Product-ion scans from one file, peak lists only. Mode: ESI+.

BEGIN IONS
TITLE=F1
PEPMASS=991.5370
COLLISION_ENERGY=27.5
81.070 1
111.959 1
527.172 1
697.317 1
771.080 1
959.010 1
991.538 100
END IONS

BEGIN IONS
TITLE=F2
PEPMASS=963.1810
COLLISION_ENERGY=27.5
121.028 100
283.081 13
284.031 8
285.039 12
585.065 31
603.075 6
609.065 8
627.075 6
651.076 6
687.097 7
END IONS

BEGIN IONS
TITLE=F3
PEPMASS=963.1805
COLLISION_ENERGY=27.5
121.028 100
283.081 12
284.031 8
285.039 8
555.055 6
585.065 22
603.076 7
651.076 8
669.086 8
687.097 9
END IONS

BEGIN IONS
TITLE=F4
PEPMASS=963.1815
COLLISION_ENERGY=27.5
121.028 100
283.081 14
284.031 7
285.039 12
585.066 34
603.075 8
609.066 8
651.076 8
669.086 7
687.097 7
END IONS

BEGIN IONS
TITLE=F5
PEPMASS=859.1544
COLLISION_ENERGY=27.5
272.031 42
273.039 46
589.061 53
601.061 58
619.071 64
643.071 100
667.070 67
685.080 52
709.081 40
721.098 43
END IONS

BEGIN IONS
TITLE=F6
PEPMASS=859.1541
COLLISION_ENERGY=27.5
273.039 65
589.060 62
601.060 89
619.071 74
643.071 100
655.070 49
667.069 63
685.080 69
703.091 50
721.100 44
END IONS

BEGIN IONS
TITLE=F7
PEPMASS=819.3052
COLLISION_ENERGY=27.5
257.044 23
273.039 100
285.039 15
299.054 28
303.049 69
327.049 38
357.060 20
369.060 19
387.070 19
405.081 44
END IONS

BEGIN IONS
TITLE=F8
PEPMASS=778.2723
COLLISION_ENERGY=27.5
107.049 4
122.036 6
137.060 100
167.070 7
181.049 8
209.081 8
223.042 14
369.133 10
387.143 32
429.154 6
END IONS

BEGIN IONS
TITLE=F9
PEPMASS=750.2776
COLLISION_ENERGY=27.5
106.042 11
121.065 11
149.060 18
167.070 100
177.054 13
181.086 9
191.070 8
193.086 7
209.081 52
223.042 7
END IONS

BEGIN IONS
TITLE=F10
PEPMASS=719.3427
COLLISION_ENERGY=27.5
433.199 5
447.219 11
475.212 28
476.220 7
535.233 18
561.249 9
563.263 5
621.272 9
622.278 100
623.280 9
END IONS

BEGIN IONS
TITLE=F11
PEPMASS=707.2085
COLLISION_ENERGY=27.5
143.019 17
161.029 19
173.029 21
185.029 33
197.029 13
203.040 15
245.050 100
263.061 13
365.093 50
425.114 37
END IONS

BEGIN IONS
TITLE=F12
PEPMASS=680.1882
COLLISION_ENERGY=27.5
136.062 100
268.104 28
END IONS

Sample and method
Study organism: Bombax ceiba
Mass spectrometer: Q Exactive
Project: Reference metabolome of Bombax ceiba, several tissues, redundant spectra removed
